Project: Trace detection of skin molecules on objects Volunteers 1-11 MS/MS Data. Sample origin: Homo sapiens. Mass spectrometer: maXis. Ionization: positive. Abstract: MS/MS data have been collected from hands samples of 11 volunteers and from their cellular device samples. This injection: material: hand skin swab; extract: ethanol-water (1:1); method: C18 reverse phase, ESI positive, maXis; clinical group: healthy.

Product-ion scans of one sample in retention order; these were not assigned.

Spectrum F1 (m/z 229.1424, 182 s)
105.037:211 131.103:180 143.994:129 151.035:242 163.952:196 172.085:62 172.860:227 186.951:397 209.969:77 221.777:31 229.142:999

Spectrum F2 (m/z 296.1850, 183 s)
80.055:305 87.047:415 89.061:999 102.066:246 110.101:337 124.079:331 131.071:279 132.105:292 133.086:415 146.092:435 155.100:389 160.048:246 172.137:253 177.115:337 257.246:253 264.185:344 266.073:266 273.939:363 274.169:305 283.173:396 292.788:460 296.181:298

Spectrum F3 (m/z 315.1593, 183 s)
89.057:198 133.083:168 139.052:164 147.041:202 162.932:206 189.053:202 197.114:160 207.054:195 218.105:217 227.104:156 234.068:153 242.130:198 254.147:156 255.055:164 271.128:225 271.213:175 277.095:168 278.314:164 293.144:217 303.111:214 307.183:195 315.158:999

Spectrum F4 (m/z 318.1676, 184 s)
149.008:16 153.048:39 211.077:31 235.070:34 264.110:25 264.925:35 271.967:26 292.036:45 310.258:28 316.143:32 318.165:999

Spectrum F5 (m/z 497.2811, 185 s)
93.103:157 95.020:157 103.025:290 113.059:151 135.049:139 145.069:358 147.048:999 148.050:585 148.094:142 189.064:142 189.096:207 191.071:567 192.079:148 235.105:325 237.093:154 252.975:154 281.171:145 307.709:136 339.096:151 439.768:168 495.275:198 497.274:165

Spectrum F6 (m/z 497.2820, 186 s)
77.004:115 95.017:122 101.042:136 103.022:234 145.067:351 147.048:999 147.130:112 165.054:122 181.048:117 189.026:139 189.096:266 191.075:490 191.112:183 216.118:227 233.131:244 235.098:173 276.076:107 277.154:307 383.931:134 490.862:158 495.279:224 497.278:115

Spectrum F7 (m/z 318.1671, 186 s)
89.059:538 95.052:214 102.069:247 124.083:263 133.085:542 134.089:360 155.102:647 160.174:49 175.098:230 177.115:384 177.151:162 235.171:178 243.152:53 255.018:174 277.217:133 279.237:222 296.191:182 301.095:162 302.145:150 318.165:999

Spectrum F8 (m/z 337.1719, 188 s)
89.062:404 132.936:375 144.075:326 166.086:453 174.072:425 177.114:588 188.103:312 189.044:340 195.073:333 196.091:312 210.117:644 218.095:319 232.127:382 251.087:354 275.085:354 277.097:609 315.153:581 315.662:390 322.200:312 323.197:312 329.190:999 329.687:305

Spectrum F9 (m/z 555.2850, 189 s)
103.020:166 121.034:154 147.046:364 301.099:123 307.039:170 319.099:117 331.079:114 417.883:117 421.849:163 429.489:139 437.252:120 451.523:114 491.823:154 513.227:111 514.223:145 535.146:130 541.306:163 544.007:148 547.925:126 548.265:111 553.283:253 555.282:999

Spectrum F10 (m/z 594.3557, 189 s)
87.047:224 95.019:178 103.024:214 145.062:460 147.046:918 148.049:156 189.097:237 191.074:221 217.086:156 227.185:156 235.094:253 278.178:165 311.973:178 313.929:165 451.168:175 515.293:169 541.305:905 542.302:221 543.298:221 557.088:156 581.310:172 594.347:999

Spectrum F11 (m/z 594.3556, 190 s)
103.022:288 147.048:905 148.046:151 167.078:155 177.116:244 191.075:341 234.123:305 235.104:251 240.151:208 271.194:162 279.125:190 342.106:162 356.370:201 362.990:169 475.106:172 479.290:194 541.307:460 542.310:226 581.285:406 591.216:162 591.327:241 594.356:999

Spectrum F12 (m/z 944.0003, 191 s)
107.967:166 280.222:188 399.125:155 430.182:192 434.993:140 441.142:125 511.153:173 546.200:133 642.438:177 697.951:217 707.409:155 738.082:181 743.902:159 763.471:210 807.706:155 823.895:247 825.860:144 838.805:129 845.101:136 887.136:210 934.837:195 943.989:999

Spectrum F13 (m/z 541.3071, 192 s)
103.023:232 104.022:169 117.091:202 121.027:138 124.066:156 145.067:445 147.046:999 184.185:153 187.090:144 189.056:147 189.096:156 191.075:563 192.072:138 235.103:226 256.213:208 279.123:138 323.162:175 402.111:144 412.179:153 444.167:147 507.496:364 541.308:232

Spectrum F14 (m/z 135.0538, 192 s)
114.531:438 120.724:53 121.093:438 135.053:999

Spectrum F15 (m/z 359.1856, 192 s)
90.921:240 131.952:268 144.078:246 152.054:349 161.064:279 188.100:240 189.045:284 210.122:257 262.126:355 275.122:268 277.100:279 282.116:366 293.149:322 310.090:306 315.154:349 329.020:240 337.180:410 351.196:562 351.713:437 352.697:284 353.216:257 359.182:999

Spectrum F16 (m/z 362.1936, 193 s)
89.059:34 102.068:50 133.087:90 146.097:30 155.100:36 166.090:39 175.101:39 177.110:62 181.056:30 185.049:32 226.026:43 227.065:31 243.149:36 245.808:40 332.137:50 351.184:30 351.695:30 352.188:37 359.678:30 360.196:45 360.682:31 362.191:999

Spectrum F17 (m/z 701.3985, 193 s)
86.098:17 212.969:18 214.143:14 308.690:14 310.195:13 439.218:13 461.066:15 502.538:17 506.258:18 556.023:15 573.163:14 575.131:12 593.864:14 600.825:13 604.213:12 619.889:12 651.793:14 671.163:17 680.408:19 696.816:17 699.415:14 701.392:999

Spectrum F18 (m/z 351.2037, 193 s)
88.995:286 89.060:633 90.064:266 113.059:286 133.090:619 136.075:340 144.077:473 166.089:453 173.080:513 175.092:400 177.112:726 188.102:899 210.115:686 232.131:373 257.108:366 265.207:300 286.031:293 287.169:340 310.088:380 312.072:420 329.204:533 351.201:999

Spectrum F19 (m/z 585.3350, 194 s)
75.953:77 99.041:89 101.040:119 103.021:126 121.032:101 123.877:78 145.067:274 147.047:999 148.052:168 161.117:73 165.056:158 191.073:307 192.077:89 215.101:84 219.128:77 235.100:193 236.101:71 279.119:292 323.153:108 325.146:74 446.088:71 510.235:73

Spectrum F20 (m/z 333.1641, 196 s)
89.062:117 113.061:94 133.084:79 144.076:92 147.048:165 166.090:154 173.070:82 177.114:85 188.103:76 192.073:82 195.088:82 210.105:83 212.131:79 221.138:79 223.100:77 238.124:80 239.119:85 246.130:85 273.172:82 303.128:74 304.119:98 333.160:999

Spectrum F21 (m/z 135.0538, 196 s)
90.039:313 118.042:33 132.004:126 135.052:999

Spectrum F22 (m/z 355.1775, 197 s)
166.089:28 184.109:27 184.825:33 199.094:28 199.200:24 219.096:33 230.899:24 232.131:29 238.981:29 239.270:27 249.052:29 266.878:26 270.029:30 291.116:25 326.402:31 327.179:38 331.177:28 343.660:39 344.656:26 352.675:29 353.165:55 355.176:999

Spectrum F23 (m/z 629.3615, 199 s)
103.021:290 117.093:128 145.070:284 147.048:999 148.048:117 156.991:121 165.054:147 189.093:273 191.077:266 192.078:183 234.117:191 235.099:213 255.058:125 279.130:233 411.196:143 505.216:128 516.960:123 522.769:130 571.926:128 587.309:224 603.753:123 629.356:216

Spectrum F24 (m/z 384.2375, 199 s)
89.059:379 102.069:685 111.073:403 112.075:395 124.080:830 133.086:580 138.036:435 149.047:395 155.096:427 155.115:540 177.110:588 208.893:419 221.139:999 243.162:475 247.098:387 287.166:515 289.077:467 309.190:411 354.150:451 354.654:515 362.209:451 376.169:395

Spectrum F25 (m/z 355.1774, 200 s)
105.019:244 144.079:506 147.056:249 164.107:262 177.111:737 188.102:962 191.072:262 206.108:253 210.120:465 219.116:267 220.939:235 221.140:290 226.101:327 228.121:262 232.132:249 233.144:244 235.095:249 238.116:557 246.123:258 260.178:249 281.182:249 355.172:999

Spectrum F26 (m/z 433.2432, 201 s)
135.077:50 189.042:63 208.138:50 209.137:70 225.077:55 251.125:54 258.993:80 278.181:54 311.190:52 317.212:65 321.337:65 327.891:67 372.194:83 377.848:87 385.136:76 389.877:78 391.918:70 392.197:68 393.199:67 409.848:68 417.242:85 433.243:999

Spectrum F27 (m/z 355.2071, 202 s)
102.062:447 111.073:512 133.085:503 144.101:439 147.049:755 155.097:455 166.089:715 173.072:430 177.112:682 188.106:536 216.109:788 221.136:999 242.152:463 248.115:455 260.130:455 271.147:487 287.179:455 290.892:455 293.176:569 309.207:520 353.158:536 355.203:650

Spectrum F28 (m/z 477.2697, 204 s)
117.067:42 181.040:43 206.031:49 218.137:42 219.087:54 225.032:43 270.123:51 280.142:45 287.149:51 314.095:57 314.166:52 319.909:48 340.126:44 350.839:49 418.071:47 427.859:59 435.220:73 436.218:49 441.689:54 473.728:77 475.258:98 477.268:999

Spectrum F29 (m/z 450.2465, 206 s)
89.057:55 102.066:64 133.086:80 144.075:36 152.063:31 177.111:66 210.122:34 219.125:35 221.135:58 232.130:31 304.355:32 335.108:32 390.246:36 420.194:141 426.184:31 429.196:189 429.697:44 435.531:35 439.757:44 447.745:52 448.240:37 450.243:999

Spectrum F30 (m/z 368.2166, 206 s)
102.066:335 139.077:416 140.064:372 142.089:343 146.104:408 147.046:999 148.053:379 155.095:394 157.075:365 158.100:438 161.086:416 166.085:416 183.101:387 184.101:394 199.135:372 216.106:635 226.095:416 227.125:503 291.167:365 297.133:394 326.168:423 328.125:423
